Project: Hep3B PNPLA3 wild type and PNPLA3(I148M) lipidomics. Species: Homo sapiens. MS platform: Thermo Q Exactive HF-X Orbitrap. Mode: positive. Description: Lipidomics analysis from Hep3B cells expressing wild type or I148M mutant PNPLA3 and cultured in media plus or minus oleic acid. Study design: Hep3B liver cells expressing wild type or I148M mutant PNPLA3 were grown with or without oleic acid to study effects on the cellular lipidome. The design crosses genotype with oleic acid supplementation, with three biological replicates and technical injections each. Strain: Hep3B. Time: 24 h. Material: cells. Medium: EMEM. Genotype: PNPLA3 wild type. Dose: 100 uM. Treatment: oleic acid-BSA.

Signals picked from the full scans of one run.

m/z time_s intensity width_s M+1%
339.2891 1241 1.8e6 7 -
885.4605 1243 6.2e6 5 -
876.3245 1243 3.3e6 5 -
302.7886 1243 2.9e6 6 -
879.7628 1243 2.5e6 5 -
933.8329 1244 3.6e6 11 -
219.1962 1244 3.5e6 6 -
219.4472 1244 3.1e6 7 -
219.4528 1244 2.6e6 6 -
843.5714 1245 3.7e6 4 -
212.6928 1246 2.3e6 4 -
855.7418 1247 7.6e6 6 70
575.5031 1247 6.0e6 8 -
907.8205 1247 2.6e6 13 -
274.2737 1247 2.4e6 30 -
549.4878 1247 5.5e6 7 41
881.8015 1247 1.8e6 4 -
829.7247 1248 5.4e6 5 38
523.4718 1248 2.9e6 5 -
1768.5452 1248 2.6e6 7 -
1793.5603 1248 1.8e6 3 113
482.4050 1248 1.7e6 24 -
225.9513 1248 1.3e6 3 -
958.8428 1249 7.5e6 5 -
1839.6341 1249 6.4e6 7 121
601.5191 1249 6.0e6 5 39
1723.5700 1249 5.1e6 5 113
934.7898 1249 4.6e6 10 -
1697.5567 1249 4.5e6 4 108
992.8653 1249 4.2e6 7 -
666.6010 1249 2.5e6 21 -
302.7934 1249 1.3e6 9 -
923.7454 1250 4.4e6 5 50
897.7308 1250 2.2e6 7 -
683.6577 1250 1.8e6 18 -
565.5188 1251 6.6e6 5 -
1011.8800 1251 1.8e6 5 -
938.8208 1251 1.6e6 5 -
950.7634 1251 1.1e6 5 -
1036.8900 1252 4.2e6 4 67
1865.6475 1252 3.5e6 7 166
655.5662 1252 3.1e6 8 48
1030.8808 1252 2.7e6 14 -
1891.6702 1252 2.7e6 4 169
570.4575 1252 1.7e6 21 55
1018.8809 1252 1.6e6 5 -
600.4684 1252 1.1e6 6 -
496.4204 1252 9.7e5 17 -
933.7877 1253 6.6e6 10 -
959.8026 1253 6.0e6 13 58
963.8370 1253 4.0e6 5 -
681.5816 1253 3.6e6 5 -
1001.7924 1253 2.9e6 4 74
682.5852 1253 2.7e6 4 -
1918.6843 1253 2.5e6 5 97
975.7751 1253 1.9e6 10 78
1022.9069 1253 1.6e6 4 -
989.9011 1253 1.5e6 6 -
971.9488 1253 1.4e6 5 -
217.1045 1253 1.1e6 13 -
1832.5906 1253 1.0e6 8 -
1853.6481 1254 7.4e6 9 128
972.8569 1254 6.6e6 5 76
862.7853 1254 6.3e6 6 62
690.6183 1254 5.5e6 5 55
665.5982 1254 4.4e6 25 -
1879.6648 1254 4.4e6 8 -
665.6549 1254 4.1e6 22 46
937.7625 1254 3.8e6 5 68
1364.2073 1254 3.0e6 5 -
911.8061 1254 2.7e6 6 -
949.7612 1254 2.1e6 7 -
627.5350 1254 1.7e6 6 -
658.5957 1254 1.6e6 17 -
229.2039 1254 1.4e6 4 -
540.4467 1254 1.3e6 13 -
937.8181 1254 1.3e6 7 -
229.2100 1254 1.2e6 4 -
438.3782 1254 1.2e6 9 -
384.3258 1254 1.2e6 12 -
760.6742 1254 1.1e6 5 -
589.5191 1255 3.1e6 8 36
699.6031 1255 3.0e6 56 48
924.9997 1255 2.9e6 5 -
1801.6174 1256 6.3e6 12 140
874.7876 1256 2.2e6 6 -
1563.4020 1256 2.2e6 5 124
1833.5951 1256 1.4e6 6 -
914.8178 1257 5.8e6 5 -
891.7175 1257 4.9e6 5 -
891.9027 1257 4.0e6 5 -
883.0996 1257 3.6e6 6 -
898.6360 1257 3.2e6 5 -
563.5032 1257 3.1e6 9 51
1768.5538 1257 3.0e6 4 114
891.7373 1257 2.9e6 4 -
884.0890 1257 2.4e6 5 -
899.6527 1257 2.4e6 4 -
222.7000 1257 1.9e6 5 -
222.7063 1257 1.7e6 8 -
911.7460 1257 5.4e6 6 83
683.6082 1257 4.0e6 57 56
716.6332 1258 6.2e6 4 39
1743.5406 1258 2.8e6 4 -
1589.4161 1258 2.1e6 6 115
526.4310 1258 1.9e6 21 -
719.6488 1258 1.8e6 15 -
848.7711 1258 1.5e6 12 -
216.1964 1258 1.3e6 4 -
713.6550 1258 1.1e6 11 -
746.5626 1258 9.6e5 8 -
216.4476 1258 9.0e5 4 -
885.7311 1259 4.2e6 5 54
313.1432 1259 7.4e5 6 -
857.4147 1260 2.1e6 4 -
872.2808 1260 2.0e6 4 -
1062.9049 1260 1.7e6 5 84
512.4162 1260 7.6e5 7 -
1011.8318 1261 4.4e6 5 80
759.6720 1261 1.9e6 16 53
1027.8087 1261 1.7e6 5 68
702.5356 1261 1.1e6 6 -
644.4933 1261 1.0e6 6 -
843.7408 1262 4.9e6 4 59
746.6586 1262 3.3e6 17 -
949.7622 1262 2.3e6 4 55
729.6578 1262 2.0e6 18 -
707.6025 1262 1.8e6 6 -
313.3211 1262 1.7e6 13 -
947.8013 1262 1.3e6 6 -
282.2789 1262 1.0e6 10 -
600.6083 1262 8.6e5 4 -
1944.6992 1262 8.4e5 4 -
688.5209 1262 7.7e5 4 -
723.6014 1263 4.2e6 10 47
1036.8904 1263 3.8e6 4 -
1001.7919 1263 2.9e6 4 73
1059.9113 1263 2.3e6 4 -
663.4534 1263 2.1e6 17 45
725.6879 1263 1.7e6 14 -
419.3153 1263 1.5e6 14 -
760.5828 1263 1.4e6 16 -
1051.9160 1263 1.0e6 4 -
786.6003 1263 9.9e5 7 -
1027.9109 1263 9.2e5 5 -
639.5808 1263 8.9e5 8 -
994.8777 1264 4.1e6 4 80
657.5930 1264 3.4e6 20 -
1893.6794 1264 2.8e6 4 142
967.8807 1264 1.6e6 10 -
584.4727 1264 1.1e6 5 -
338.3418 1264 1.1e6 10 -
615.4867 1264 7.4e5 4 -
972.8925 1265 7.2e6 5 51
1867.6632 1265 3.8e6 5 123
204.8473 1266 6.4e6 5 40
971.8785 1266 6.3e6 5 -
205.0703 1266 5.6e6 5 -
232.7072 1266 4.5e6 5 -
232.7145 1266 4.4e6 5 -
204.9648 1266 4.4e6 5 -
913.8184 1266 4.1e6 5 -
204.8533 1266 3.5e6 5 -
232.9652 1266 3.0e6 5 -
232.9583 1266 2.9e6 6 -
232.8358 1266 2.0e6 4 -
205.0761 1267 3.4e6 5 -
202.0682 1268 6.3e6 5 -
923.5858 1268 5.8e6 5 -
930.7611 1268 5.6e6 6 -
214.4486 1268 5.6e6 10 -
201.9567 1268 5.0e6 5 -
202.1797 1268 3.8e6 5 -
1823.6135 1268 3.4e6 5 -
1872.6829 1268 2.2e6 5 -
202.0739 1269 3.4e6 5 -
201.9624 1269 3.0e6 5 -
226.4608 1269 2.3e6 5 -
905.7297 1270 7.2e6 5 -
896.9187 1270 7.1e6 4 -
912.8502 1270 6.7e6 4 -
913.8654 1270 4.5e6 4 -
226.2103 1270 3.2e6 6 -
226.4545 1270 2.6e6 5 -
302.7940 1270 1.7e6 7 -
1797.5912 1271 7.0e6 4 47
905.3474 1271 3.7e6 4 -
226.2037 1271 3.7e6 5 -
947.8776 1271 2.2e6 4 -
925.7623 1272 3.7e6 5 73
1771.5757 1273 5.0e6 5 70
1501.3850 1273 4.8e6 6 -
1528.4054 1273 4.5e6 7 56
871.2473 1273 3.5e6 6 -
887.5021 1273 2.0e6 4 -
219.7000 1273 2.8e6 5 -
219.7064 1273 2.4e6 4 -
700.6070 1273 1.6e6 229 -
899.7447 1274 5.5e6 4 63
1745.5618 1274 4.2e6 4 -
